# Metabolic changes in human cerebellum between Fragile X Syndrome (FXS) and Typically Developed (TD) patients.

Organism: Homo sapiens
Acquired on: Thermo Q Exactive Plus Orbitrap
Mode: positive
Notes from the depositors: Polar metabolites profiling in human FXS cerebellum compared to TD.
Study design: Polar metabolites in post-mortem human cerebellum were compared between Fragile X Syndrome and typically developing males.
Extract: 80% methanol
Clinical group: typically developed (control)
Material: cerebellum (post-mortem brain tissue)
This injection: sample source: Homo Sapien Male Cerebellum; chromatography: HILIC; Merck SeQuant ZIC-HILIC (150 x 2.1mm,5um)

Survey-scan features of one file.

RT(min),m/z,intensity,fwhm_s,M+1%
9.24,158.118,3.3e4,41,-
9.24,368.425,3.3e4,9,-
9.24,132.981,3.3e4,39,-
9.24,115.954,3.1e4,31,-
9.24,180.102,3.0e4,15,-
9.26,204.087,9.0e4,10,-
9.26,257.007,5.5e4,10,-
9.26,340.268,5.4e4,48,-
9.26,208.170,4.3e4,39,-
9.26,162.998,4.2e4,10,-
9.26,184.980,3.4e4,7,-
9.26,112.051,2.8e4,12,-
9.26,133.097,2.2e4,9,-
9.29,282.035,8.1e4,12,-
9.29,99.056,4.3e4,52,-
9.29,297.243,2.5e4,12,-
9.31,159.149,1.1e5,20,-
9.31,817.492,7.5e4,16,-
9.31,608.089,7.4e4,13,-
9.31,214.971,4.7e4,44,-
9.31,261.156,4.0e4,10,-
9.31,124.041,3.4e4,32,-
9.31,195.138,2.1e4,15,-
9.34,180.067,3.2e4,32,-
9.34,241.180,3.1e4,16,-
9.34,139.075,2.9e4,15,-
9.34,219.174,2.8e4,29,-
9.36,128.954,1.0e5,29,-
9.36,817.416,8.9e4,7,-
9.36,255.064,8.0e4,12,-
9.36,241.154,4.9e4,47,-
9.36,162.907,4.7e4,22,-
9.36,124.087,4.7e4,31,-
9.36,149.060,3.1e4,20,-
9.36,172.146,2.5e4,10,-
9.36,87.056,2.3e4,12,-
9.38,144.928,1.0e5,23,-
9.38,817.107,5.8e4,9,-
9.38,159.100,5.0e4,58,-
9.38,200.013,4.7e4,35,-
9.38,160.901,4.6e4,28,-
9.38,222.962,4.0e4,13,-
9.38,78.956,3.7e4,29,-
9.38,256.916,2.9e4,12,-
9.38,150.091,2.8e4,29,-
9.41,252.049,9.8e4,28,-
9.41,191.066,4.9e4,18,-
9.41,339.973,4.0e4,12,-
9.41,166.086,3.8e4,34,-
9.41,91.095,3.5e4,25,-
9.41,98.072,3.3e4,37,-
9.41,117.066,3.0e4,18,-
9.43,212.087,8.1e4,35,-
9.43,235.093,5.0e4,13,-
9.43,284.995,4.7e4,9,-
9.43,314.269,3.8e4,47,-
9.43,75.056,3.2e4,10,-
9.43,143.082,2.7e4,23,-
9.43,172.112,2.5e4,19,-
9.46,263.013,1.7e5,15,-
9.46,296.951,1.0e5,12,-
9.46,364.121,5.5e4,32,-
9.46,277.139,5.4e4,12,-
9.46,262.151,4.2e4,7,-
9.46,298.946,3.9e4,13,-
9.46,532.439,3.9e4,41,-
9.46,285.021,3.7e4,10,-
9.46,122.086,3.5e4,19,-
9.46,242.175,2.6e4,18,-
9.48,231.098,1.5e5,15,-
9.48,337.977,8.7e4,15,-
9.48,759.029,8.7e4,10,-
9.48,204.134,6.7e4,10,-
9.48,278.987,6.6e4,15,-
9.48,817.570,6.2e4,12,-
9.48,111.044,3.4e4,13,-
9.48,255.155,2.3e4,7,-
9.51,120.966,6.1e4,15,-
9.51,279.999,6.0e4,10,-
9.51,260.954,5.4e4,10,-
9.51,130.032,5.1e4,60,-
9.51,207.972,4.5e4,9,-
9.51,75.094,4.2e4,45,-
9.51,225.196,3.4e4,23,-
9.51,235.080,3.2e4,26,-
9.51,238.963,3.0e4,7,-
9.51,287.018,2.5e4,15,-
9.51,194.102,2.4e4,7,-
9.51,162.983,2.3e4,16,-
9.53,283.045,2.0e5,10,-
9.53,305.027,1.2e5,10,-
9.53,338.965,3.9e4,7,-
9.53,88.079,3.7e4,13,-
9.53,125.108,3.1e4,34,-
9.53,136.087,2.5e4,19,-
9.55,185.990,1.7e5,13,-
9.55,179.982,1.2e5,13,-
9.55,201.964,9.9e4,15,-
9.55,238.973,8.9e4,13,-
9.55,327.009,7.6e4,9,-
